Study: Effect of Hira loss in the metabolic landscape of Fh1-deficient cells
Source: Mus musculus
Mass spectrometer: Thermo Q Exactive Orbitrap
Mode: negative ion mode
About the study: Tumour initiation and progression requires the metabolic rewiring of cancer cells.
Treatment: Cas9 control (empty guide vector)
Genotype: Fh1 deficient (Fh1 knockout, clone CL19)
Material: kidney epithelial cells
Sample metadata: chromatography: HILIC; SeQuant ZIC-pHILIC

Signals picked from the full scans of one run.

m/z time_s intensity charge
732.094 1006 6.6e5 -
100.002 1006 4.9e5 -
825.228 1006 3.6e5 -
323.906 1006 2.8e5 -
79.864 1006 2.7e5 -
420.865 1006 2.5e5 -
185.976 1006 1.4e5 -
392.856 1006 1.2e5 -
303.910 1007 9.6e5 -
568.834 1007 8.6e5 -
162.968 1007 8.1e5 -
83.726 1007 7.0e5 -
719.264 1007 7.0e5 -
295.406 1007 6.7e5 -
73.727 1007 6.5e5 -
621.817 1007 6.2e5 -
495.843 1007 5.7e5 -
580.314 1007 5.4e5 -
250.940 1007 5.2e5 -
789.405 1007 5.0e5 -
164.978 1007 4.9e5 -
91.639 1007 4.8e5 -
473.861 1007 4.3e5 -
574.821 1007 3.9e5 -
449.845 1007 3.9e5 -
780.762 1007 3.5e5 -
257.923 1007 3.3e5 -
383.890 1007 3.0e5 -
85.986 1007 2.9e5 -
183.984 1007 2.8e5 -
86.973 1007 2.7e5 -
390.380 1007 2.7e5 -
134.973 1007 2.6e5 -
315.402 1007 2.3e5 -
637.295 1007 1.5e5 -
588.838 1007 1.5e5 -
126.710 1007 1.4e5 -
162.906 1007 1.2e5 -
107.050 1007 8.6e4 -
100.219 1009 9.3e5 -
84.991 1009 8.7e5 -
897.706 1009 8.4e5 -
482.872 1009 7.0e5 -
683.441 1009 7.0e5 -
431.869 1009 6.9e5 -
754.083 1009 6.7e5 -
686.278 1009 6.6e5 2
271.938 1009 6.4e5 -
760.754 1009 6.4e5 -
749.763 1009 5.9e5 -
739.261 1009 5.2e5 2
454.353 1009 5.1e5 -
674.799 1009 5.1e5 -
727.780 1009 4.8e5 -
436.846 1009 4.6e5 -
100.989 1009 4.4e5 -
772.247 1009 4.3e5 2
408.885 1009 3.9e5 -
124.972 1009 3.9e5 -
191.951 1009 3.9e5 -
522.865 1009 3.6e5 -
792.244 1009 3.5e5 -
381.881 1009 3.4e5 -
769.772 1009 3.2e5 -
724.775 1009 3.0e5 -
110.217 1009 3.0e5 -
648.119 1009 2.9e5 -
142.983 1009 2.9e5 -
352.863 1009 2.8e5 -
91.972 1009 2.7e5 -
73.978 1009 2.3e5 -
388.888 1009 1.6e5 -
878.211 1009 1.6e5 -
337.911 1009 1.5e5 -
91.638 1009 1.5e5 -
70.312 1009 1.1e5 -
76.200 1009 1.1e5 -
416.901 1010 9.4e5 -
489.855 1010 8.6e5 -
877.709 1010 8.4e5 -
505.849 1010 7.1e5 -
237.933 1010 6.7e5 -
643.798 1010 6.2e5 -
571.822 1010 5.9e5 -
363.887 1010 5.6e5 -
813.736 1010 4.8e5 -
767.415 1010 4.7e5 -
555.827 1010 3.6e5 -
211.953 1010 3.5e5 -
196.956 1010 3.5e5 -
199.956 1010 3.2e5 -
710.273 1010 3.0e5 -
845.226 1010 2.9e5 -
694.760 1010 2.8e5 -
704.108 1010 2.7e5 -
78.230 1010 1.7e5 -
860.048 1010 1.6e5 -
205.966 1010 1.4e5 -
480.855 1010 1.3e5 -
180.961 1010 1.1e5 -
440.887 1011 8.0e5 -
707.771 1011 7.9e5 -
82.974 1011 6.3e5 -
537.834 1011 5.6e5 -
125.981 1011 4.1e5 -
716.789 1011 3.6e5 -
286.891 1011 3.2e5 -
799.729 1011 3.2e5 -
166.965 1011 2.4e5 -
652.817 1011 1.7e5 -
153.202 1011 1.4e5 -
180.971 1011 1.4e5 -
180.927 1012 4.4e5 -
662.776 1012 3.7e5 -
610.825 1012 2.8e5 -
621.286 1012 2.8e5 -
80.010 1012 1.8e5 -
169.969 1012 1.0e5 -
746.747 1013 7.6e5 -
640.781 1013 7.6e5 -
726.749 1013 7.2e5 -
693.763 1013 6.8e5 -
462.870 1013 5.3e5 -
102.064 1013 2.1e5 -
71.983 1013 1.2e5 -
668.765 1014 8.3e5 -
587.798 1014 6.5e5 -
409.358 1014 6.1e5 -
356.375 1014 5.1e5 -
779.731 1014 5.0e5 -
397.865 1014 4.5e5 -
701.750 1014 3.7e5 -
670.762 1014 3.0e5 -
478.843 1014 2.7e5 -
179.057 1014 1.1e5 -
302.891 1015 6.3e5 -
461.838 1015 6.1e5 -
575.790 1015 5.3e5 -
681.754 1015 4.8e5 -
606.790 1015 3.9e5 -
481.831 1015 3.2e5 -
774.728 1015 2.5e5 -
188.928 1015 1.8e5 -
514.821 1015 9.1e4 -
284.899 1017 8.0e5 -
415.859 1017 6.9e5 -
372.879 1017 6.9e5 -
469.825 1017 5.7e5 -
272.902 1017 5.0e5 -
636.759 1017 4.7e5 -
293.900 1017 4.6e5 -
684.739 1017 4.5e5 -
376.372 1017 3.8e5 -
580.772 1017 3.6e5 -
378.866 1017 3.2e5 -
286.917 1017 2.7e5 -
646.745 1017 2.6e5 -
253.907 1017 2.3e5 -
465.836 1017 2.0e5 -
484.832 1017 1.9e5 -
418.859 1017 1.8e5 -
104.212 1017 1.8e5 -
87.719 1017 1.7e5 -
505.828 1017 9.0e4 -
309.894 1018 9.2e5 -
766.685 1018 6.6e5 -
203.930 1018 5.7e5 -
359.871 1018 4.8e5 -
872.649 1018 4.8e5 -
312.895 1018 4.1e5 -
477.813 1018 3.6e5 -
431.833 1018 3.4e5 -
622.764 1018 3.2e5 -
591.763 1018 3.1e5 -
603.773 1018 3.1e5 -
375.845 1018 2.8e5 -
77.721 1018 1.9e5 -
768.682 1018 1.8e5 -
481.810 1018 1.5e5 -
417.345 1018 1.5e5 -
250.037 1018 1.4e5 -
184.947 1018 1.4e5 -
660.720 1019 9.6e5 -
371.848 1019 9.0e5 -
391.842 1019 6.0e5 -
474.807 1019 5.1e5 -
206.929 1019 4.5e5 -
888.622 1019 3.7e5 -
782.658 1019 3.7e5 -
187.935 1019 3.4e5 -
485.799 1019 2.9e5 -
700.712 1019 2.9e5 -
638.738 1019 2.8e5 -
556.754 1019 2.8e5 -
220.945 1019 2.6e5 -
309.874 1019 2.2e5 -
596.747 1019 2.2e5 -
716.686 1019 1.9e5 -
290.895 1019 1.7e5 -
662.718 1019 1.5e5 -
158.950 1019 1.5e5 -
494.818 1019 1.4e5 -
328.868 1019 1.4e5 -
218.927 1019 1.2e5 -
532.774 1020 9.2e5 -
594.749 1020 9.2e5 -
570.729 1020 6.1e5 -
344.863 1020 5.7e5 -
388.853 1020 5.5e5 -
161.958 1020 5.1e5 -
504.758 1020 4.9e5 -
548.747 1020 4.2e5 -
490.782 1020 3.8e5 -
440.804 1020 3.6e5 -
610.722 1020 3.5e5 -
325.868 1020 3.4e5 -
240.890 1020 3.1e5 -
379.835 1020 2.9e5 -
266.914 1020 2.9e5 -
692.668 1020 2.3e5 -
572.728 1020 2.1e5 -
280.883 1020 2.1e5 -
288.875 1020 2.0e5 -
798.633 1020 2.0e5 -
412.833 1020 1.9e5 -
654.712 1020 1.8e5 -
394.840 1020 1.8e5 -
534.772 1020 1.7e5 -
506.755 1020 1.4e5 -
386.848 1020 1.3e5 -
196.906 1020 1.3e5 -
678.692 1020 1.2e5 -
264.877 1020 1.2e5 -
262.872 1020 8.2e4 -
194.908 1021 9.2e5 -
464.765 1021 9.0e5 -
426.809 1021 6.1e5 -
384.817 1021 5.4e5 -
404.827 1021 4.1e5 -
238.898 1021 3.7e5 -
676.694 1021 3.5e5 -
285.876 1021 3.4e5 -
306.868 1021 2.9e5 -
163.937 1021 2.6e5 -
166.937 1021 2.5e5 -
180.952 1021 2.3e5 -
488.809 1021 1.9e5 -
256.864 1021 1.9e5 -
428.807 1021 1.8e5 -
269.881 1021 1.4e5 -
550.746 1021 1.3e5 -
407.814 1021 1.3e5 -
82.975 1021 1.2e5 -
300.873 1021 1.1e5 -
626.695 1021 1.1e5 -
504.784 1021 1.1e5 -
222.903 1021 1.1e5 -
134.973 1021 1.0e5 -
447.807 1021 1.0e5 -
406.825 1021 9.1e4 -
344.824 1022 7.0e5 -
97.984 1022 6.1e5 -
398.793 1022 5.9e5 -
200.904 1022 3.9e5 -
202.941 1022 3.4e5 -
282.888 1022 3.2e5 -
74.968 1022 3.2e5 -
442.783 1022 2.9e5 -
466.763 1022 2.8e5 -
360.837 1022 2.4e5 -
480.739 1022 2.4e5 -
119.002 1022 2.2e5 -
172.926 1022 2.0e5 -
586.703 1022 2.0e5 -
400.791 1022 1.8e5 -
244.932 1022 1.7e5 -
260.906 1022 1.6e5 -
564.722 1022 1.5e5 -
341.842 1022 1.5e5 -
362.829 1022 1.2e5 -
224.884 1022 1.1e5 -
183.966 1022 1.1e5 -
391.819 1022 9.2e4 -
301.850 1022 8.5e4 -
97.965 1022 8.2e4 -
327.986 1022 7.7e4 -
358.800 1024 7.0e5 -
238.860 1024 5.4e5 -
216.916 1024 5.2e5 -
141.974 1024 4.1e5 -
156.914 1024 3.1e5 -
322.842 1024 2.4e5 -
292.828 1024 2.2e5 -
360.798 1024 2.1e5 -
177.932 1024 1.5e5 -
254.872 1024 1.3e5 -
458.757 1024 1.3e5 -
414.767 1024 1.2e5 -
201.946 1024 9.9e4 -
216.932 1024 9.2e4 -
526.765 1024 8.9e4 -
305.874 1024 8.5e4 -
307.167 1024 7.8e4 -
814.606 1024 7.6e4 -
294.826 1024 7.4e4 -
174.918 1025 3.0e5 -
336.818 1025 2.6e5 -
134.926 1025 1.6e5 -
298.862 1025 1.4e5 -
218.914 1025 7.6e4 -
125.900 1025 7.4e4 -
136.962 1026 1.1e5 -
116.964 1026 8.2e4 -
266.011 1027 9.6e4 -
190.892 1027 9.4e4 -
172.917 1027 7.1e4 -
80.965 1028 2.2e5 -
134.047 1028 9.7e4 -
118.918 1028 7.8e4 -
156.944 1028 7.6e4 -
125.900 1029 8.7e4 -
139.007 1031 2.9e5 -
154.037 1031 1.4e5 -
169.850 1032 1.7e5 -
76.970 1033 2.9e5 -
101.981 1034 9.6e4 -
93.019 1035 7.3e4 -
78.959 1036 2.5e5 -
167.852 1036 1.2e5 -
93.035 1040 9.4e5 -
400.869 1040 8.9e4 -
338.989 1041 8.8e4 -
138.020 1044 6.6e5 -
334.897 1047 1.3e5 -
219.186 1048 7.8e4 -
125.900 1048 6.6e4 -
87.045 1051 8.6e5 -
146.966 1051 3.5e5 -
224.916 1053 1.6e5 -
370.873 1053 6.8e4 -
76.970 1054 2.9e5 -
78.959 1055 2.4e5 -
264.909 1057 1.3e5 -
139.007 1059 6.3e5 1
96.977 1060 1.6e5 -
125.900 1060 7.2e4 -
78.919 1063 2.4e5 -
266.741 1064 9.1e4 -
268.740 1064 8.5e4 -
116.929 1065 6.0e5 -
154.948 1065 3.7e5 -
76.970 1065 2.9e5 -
80.965 1065 2.2e5 -
194.906 1070 8.8e5 -
118.051 1070 3.0e5 -
444.200 1071 1.5e5 -
195.906 1071 1.4e5 -
181.072 1071 8.7e4 -
139.007 1072 7.1e5 -
87.009 1072 2.7e5 -
232.925 1072 2.0e5 -
272.884 1072 7.5e4 -
219.186 1074 8.2e4 -
129.033 1076 1.4e5 -
129.092 1079 8.7e5 -
78.959 1079 2.0e5 -
125.900 1083 7.5e4 -
100.986 1084 7.3e5 -
173.958 1084 2.5e5 -
140.920 1085 1.3e5 -
142.917 1086 1.4e5 -
80.917 1087 2.8e5 -
129.092 1089 8.2e5 -
139.007 1089 7.6e5 -
87.045 1090 8.8e5 -
138.020 1090 6.8e5 -
174.955 1093 1.6e5 -
78.919 1094 2.5e5 -
117.929 1094 8.6e4 -
100.986 1097 7.2e5 -
103.999 1097 2.0e5 -
78.959 1098 2.1e5 -
116.929 1100 6.6e5 -
154.948 1100 4.1e5 -
125.900 1100 7.0e4 -
139.007 1105 8.7e5 -
156.909 1105 1.2e5 -
78.959 1110 2.0e5 -
174.947 1110 1.4e5 -
94.993 1111 6.9e5 -
154.948 1115 3.4e5 -
94.993 1116 7.1e5 -
254.883 1116 1.1e5 -
195.051 1116 8.8e4 -
124.041 1118 4.3e5 -
87.009 1118 3.0e5 -
125.900 1118 6.9e4 -
78.959 1119 2.1e5 -
219.187 1119 8.1e4 -
138.020 1121 6.7e5 -
